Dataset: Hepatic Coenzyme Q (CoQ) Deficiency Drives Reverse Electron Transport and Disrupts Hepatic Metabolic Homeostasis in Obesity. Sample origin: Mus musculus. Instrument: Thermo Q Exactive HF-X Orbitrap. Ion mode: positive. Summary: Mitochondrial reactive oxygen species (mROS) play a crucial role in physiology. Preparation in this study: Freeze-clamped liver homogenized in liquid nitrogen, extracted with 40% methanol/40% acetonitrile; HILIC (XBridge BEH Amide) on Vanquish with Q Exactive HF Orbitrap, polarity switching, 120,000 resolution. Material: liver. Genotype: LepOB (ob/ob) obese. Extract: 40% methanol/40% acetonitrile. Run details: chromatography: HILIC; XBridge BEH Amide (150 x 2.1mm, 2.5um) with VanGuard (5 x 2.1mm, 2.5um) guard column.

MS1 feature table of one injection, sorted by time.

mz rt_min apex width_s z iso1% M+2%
754.539 1.83 1.7e5 5 1 45 -
762.507 1.83 8.6e4 9 - - -
802.537 1.83 7.5e4 7 1 49 -
86.097 1.83 4.4e4 19 - - -
811.668 1.86 2.0e5 5 - - -
785.654 1.86 2.0e5 6 - - -
738.507 1.86 1.8e5 7 1 44 -
800.616 1.86 1.7e5 5 1 48 -
746.572 1.86 1.6e5 8 - - -
794.606 1.86 1.5e5 5 - - -
902.575 1.86 1.5e5 6 - - -
860.617 1.86 1.3e5 5 - - -
718.539 1.86 1.1e5 5 - - -
824.617 1.86 9.8e4 5 - - -
706.539 1.86 9.2e4 9 - - -
799.669 1.86 8.2e4 7 - - -
720.590 1.86 8.1e4 4 - - -
854.627 1.86 7.9e4 7 - - -
748.529 1.86 7.6e4 11 - - -
724.528 1.86 7.3e4 5 1 45 -
130.086 1.86 6.4e4 9 - - -
818.568 1.86 5.5e4 7 - - -
171.138 1.86 3.3e4 17 - - -
195.088 1.86 2.1e4 37 - - -
531.310 1.88 1.3e5 5 - - -
237.106 1.88 1.0e5 6 - - -
130.159 1.88 9.0e4 8 - - -
854.568 1.88 7.2e4 8 1 67 -
817.626 1.88 6.0e4 12 - - -
909.547 1.88 5.0e4 9 1 51 -
629.551 1.88 4.4e4 7 - - -
856.643 1.88 4.4e4 8 1 79 -
213.160 1.88 2.7e4 41 - - -
305.132 1.90 1.2e5 8 - - -
158.997 1.90 1.2e5 50 - - -
818.639 1.90 1.0e5 12 1 65 -
864.623 1.90 8.7e4 11 1 59 -
759.637 1.90 7.4e4 9 - - -
400.116 1.90 7.4e4 8 - - -
870.671 1.90 5.7e4 24 1 54 -
